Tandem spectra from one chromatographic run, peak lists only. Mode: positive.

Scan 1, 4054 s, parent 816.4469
MZ = [124.9996, 184.0733, 281.1732, 675.5266, 816.4455];
abundance = [33, 999, 106, 30, 174];

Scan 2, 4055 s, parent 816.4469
MZ = [183.9883, 185.0213, 469.5567, 477.4557, 478.4591, 493.4893, 494.4919, 495.4679, 542.5704, 627.7084, 631.5517, 675.7350, 755.9223, 756.8654, 757.6523, 773.5885, 781.9144, 797.8468, 798.8016, 799.7344];
abundance = [999, 83, 33, 73, 66, 52, 150, 139, 30, 50, 113, 912, 34, 68, 121, 47, 37, 200, 297, 340];

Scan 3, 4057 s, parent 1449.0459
MZ = [573.6248, 574.6730, 575.6333, 577.6852, 601.7454, 845.5537, 847.5790, 848.6415, 849.5732, 853.5228, 855.5468, 856.6074, 871.6691, 872.5905, 873.5928, 874.5847, 875.6708, 876.6987, 882.6775, 899.5532, 900.5560, 1430.4680];
abundance = [80, 62, 106, 107, 103, 94, 112, 139, 175, 70, 438, 65, 100, 103, 999, 205, 260, 147, 56, 63, 70, 67];

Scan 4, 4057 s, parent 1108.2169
MZ = [297.3346, 552.6089, 553.6119, 554.6146, 555.6170, 556.6205];
abundance = [39, 165, 658, 999, 692, 182];

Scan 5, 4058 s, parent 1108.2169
MZ = [552.8253, 553.7889, 554.6854, 555.6142, 556.6175];
abundance = [214, 808, 999, 542, 110];

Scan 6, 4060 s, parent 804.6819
MZ = [183.9729, 605.6162, 619.7642, 663.7055, 745.6899, 785.8286, 786.8489, 787.7607];
abundance = [999, 411, 31, 55, 42, 37, 79, 40];

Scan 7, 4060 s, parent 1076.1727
MZ = [268.3003, 296.3315, 300.3266, 506.5664, 524.5764, 525.5797, 534.5970, 552.6082, 553.6116];
abundance = [92, 283, 33, 53, 969, 107, 58, 999, 113];

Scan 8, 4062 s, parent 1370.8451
MZ = [396.3332, 534.6317, 765.7897, 818.9858, 819.9006, 823.7225, 831.6780, 956.2377, 1035.4471, 1044.0461, 1061.4681, 1081.0887, 1090.4674, 1145.1075, 1255.1573, 1272.2554, 1297.5555, 1312.1600, 1328.3718, 1336.2042, 1353.5142, 1354.3699];
abundance = [156, 156, 320, 453, 420, 179, 147, 207, 184, 283, 161, 163, 161, 157, 291, 224, 177, 542, 150, 362, 913, 999];

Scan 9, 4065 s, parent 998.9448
MZ = [163.9929, 184.0733, 192.9156, 219.8640, 277.7311, 293.9282, 313.1449, 470.9910, 504.3470, 602.9694, 629.8223, 650.4305, 714.5109, 774.9353, 859.7783, 882.9032, 909.2618, 980.9666];
abundance = [93, 999, 76, 82, 76, 81, 75, 89, 179, 90, 70, 75, 87, 100, 89, 87, 87, 127];

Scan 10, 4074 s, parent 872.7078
MZ = [184.0151, 608.5081, 687.7051, 731.8778, 812.9354, 813.7476, 814.7591, 853.9715, 854.9555, 855.8596];
abundance = [999, 32, 107, 37, 42, 70, 42, 51, 123, 56];

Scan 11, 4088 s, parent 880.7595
MZ = [553.5895, 579.6007, 581.5963, 605.6602, 606.2958, 820.7644, 863.8328];
abundance = [91, 450, 132, 999, 32, 40, 60];

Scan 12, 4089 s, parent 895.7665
MZ = [95.0850, 125.0001, 146.9819, 184.0734, 185.0770, 627.5289, 689.6418, 690.6469, 711.6233, 712.6279, 751.5275, 836.6224];
abundance = [36, 34, 675, 999, 97, 37, 71, 261, 90, 397, 30, 121];

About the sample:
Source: Homo sapiens
Acquired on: LTQ Orbitrap Velos
Sample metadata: method: lipidomics, positive mode; time: 0 hours; treatment: icMERS-CoV infection; material: Calu-3 2B4 cells
Title: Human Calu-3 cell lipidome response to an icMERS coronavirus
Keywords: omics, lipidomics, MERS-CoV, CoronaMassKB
